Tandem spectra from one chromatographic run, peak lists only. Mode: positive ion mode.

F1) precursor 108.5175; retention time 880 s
78.0012	80
87.0041	474
88.0205	38
89.0093	63
90.0102	58
96.0090	493
96.9769	38
97.0098	174
97.9347	47
97.9513	37
97.9923	119
98.0143	999
99.0161	98
100.0217	84
103.0041	44
104.0363	40
105.0151	51
106.0157	337

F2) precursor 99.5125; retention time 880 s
78.9994	44
88.0044	288
89.0075	32
92.9446	24
96.0088	51
96.9749	21
97.0096	999
98.0069	139

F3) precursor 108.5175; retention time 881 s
77.9987	185
84.0024	44
86.0067	44
86.0292	55
87.0044	999
87.0956	29
93.0083	61
95.0140	101
96.0095	707
97.0114	103
97.0772	84
98.0126	340
99.0092	71
100.0245	61
104.0383	55
104.0485	59
105.0143	118
106.0114	55
107.0157	52

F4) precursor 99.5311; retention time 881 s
78.9199	44
79.0008	54
79.0199	51
87.0041	178
88.0048	418
88.0241	100
90.0058	40
90.9510	64
96.0102	180
96.9632	38
96.9853	50
97.0099	999
98.0076	147

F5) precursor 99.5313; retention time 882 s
77.9969	52
82.9990	51
87.0037	625
87.8770	44
88.0040	252
88.0230	320
89.0027	41
92.0079	37
93.0010	37
96.0088	459
97.0095	999
97.0264	275
98.0066	142

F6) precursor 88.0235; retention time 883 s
78.0014	999
86.0068	636
88.0263	848

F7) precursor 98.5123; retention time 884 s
77.9988	110
79.0185	32
83.9979	25
86.9165	23
87.0044	681
87.9629	31
88.0047	99
88.9524	50
89.0020	36
96.0087	999
97.0090	282

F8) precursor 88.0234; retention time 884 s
77.9966	759
86.0091	999

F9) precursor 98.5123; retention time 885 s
77.9974	50
82.9972	21
87.0044	999
87.1084	26
95.0131	68
96.0100	963
97.0097	120

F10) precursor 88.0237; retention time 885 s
74.9383	315
78.0009	315
82.9961	342
86.0075	999
86.0262	802

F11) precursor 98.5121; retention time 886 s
86.0061	50
86.9788	28
87.0040	999
90.9476	55
95.0109	75
96.0092	987

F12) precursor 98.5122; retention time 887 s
78.0004	83
87.0039	989
87.1057	21
90.0057	22
90.9471	49
95.0107	32
96.0092	999
97.0108	48

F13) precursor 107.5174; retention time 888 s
86.0075	999
87.0044	257
88.9519	63
90.9464	98
95.0113	862
96.0096	263
104.0170	92
105.0158	86

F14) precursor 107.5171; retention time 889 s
77.0017	135
86.0059	999
88.9530	126
90.9462	89
92.9550	67
95.0118	763
96.0082	350
97.0078	97
97.9519	122
98.0149	219
98.8715	55
104.0183	118
105.0143	126

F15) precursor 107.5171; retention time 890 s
78.9977	61
84.9502	64
86.0072	507
87.0041	327
95.0118	999
96.0100	192
97.0080	61
98.0161	189
98.9175	55
99.1031	34
104.0153	73
105.0136	195
106.0143	107

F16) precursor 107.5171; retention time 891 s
86.0061	670
87.0066	322
88.9320	83
95.0114	999
96.0095	216
99.0136	83

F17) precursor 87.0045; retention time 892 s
86.0078	999
86.5089	91
86.9549	61
87.0042	410

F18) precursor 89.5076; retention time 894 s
77.9989	55
86.0062	43
87.0043	999

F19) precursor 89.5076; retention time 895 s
77.9992	50
86.0071	23
87.0046	999

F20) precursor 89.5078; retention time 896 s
77.9998	35
86.0071	40
87.0041	999

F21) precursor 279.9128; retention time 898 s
135.9099	101
168.9245	474
169.9306	166
178.9204	129
186.9332	286
187.9420	85
188.9297	135
195.9113	204
201.9170	79
203.9352	148
204.9430	437
213.9222	751
226.8997	79
231.9333	999
232.9312	201
235.8716	85
236.9428	210
237.9371	85
253.8454	82
254.9490	267
256.9422	82
259.8939	94

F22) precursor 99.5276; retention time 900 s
77.9992	58
79.0201	25
86.0070	102
87.0047	999
88.0247	31
90.9491	75
95.0135	40
96.0096	749
97.0090	53

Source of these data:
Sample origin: Citrus sinensis
MS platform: maXis 4G
Preparation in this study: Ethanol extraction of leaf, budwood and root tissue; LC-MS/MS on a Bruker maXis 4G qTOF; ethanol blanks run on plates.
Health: Survivor
Extract: ethanol
Material: Leaf
Strain: Parson Brown scion
Disease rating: 1.5
Setting: orchard grove
Genotype: rootstock Sour Orange
Study: UCR citrus survivor study orchard samples 2016 2017
Tags: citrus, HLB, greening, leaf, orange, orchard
